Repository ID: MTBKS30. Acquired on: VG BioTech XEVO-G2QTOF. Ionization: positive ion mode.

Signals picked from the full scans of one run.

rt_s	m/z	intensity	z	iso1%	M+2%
6	141.958	4.4e1	-	-	-
17	97.967	8.6e1	-	-	-
23	97.967	1.1e2	-	-	-
38	97.969	6.5e1	-	-	-
44	111.014	3.5e1	-	-	-
78	142.086	2.9e2	-	-	-
137	120.080	6.1e2	1	10	-
137	103.053	8.9e1	-	-	-
160	136.048	4.2e1	-	-	-
160	163.039	3.6e3	1	13	-
160	145.028	3.8e2	-	-	-
162	117.035	9.4e1	-	-	-
162	135.043	2.4e2	-	-	-
162	117.032	1.6e2	-	-	-
163	89.038	4.8e1	-	-	-
165	135.046	6.9e1	-	-	-
168	118.068	7.1e1	-	-	-
188	117.033	1.4e2	-	-	-
189	135.043	9.7e1	-	-	-
191	89.037	2.7e1	-	-	-
234	153.017	7.3e1	-	-	-
234	303.052	1.0e3	-	-	-
234	137.019	5.7e1	-	-	-
235	303.048	1.1e3	1	13	-
251	287.054	1.2e3	1	20	-
252	121.027	6.9e1	-	-	-
252	289.055	5.5e1	-	-	-
316	283.167	9.3e1	-	-	-
317	423.209	5.1e1	-	-	-
317	608.274	2.3e2	-	-	-
326	423.286	1.1e2	-	-	-
326	169.086	7.0e1	-	-	-
332	485.249	2.2e2	-	-	-
332	503.262	1.5e2	-	-	-
333	169.085	1.0e3	1	8	-
333	583.219	5.8e2	1	13	-
333	123.081	2.1e2	-	-	-
333	125.095	6.8e1	-	-	-
347	169.085	4.4e2	-	-	-
348	125.061	4.6e1	-	-	-
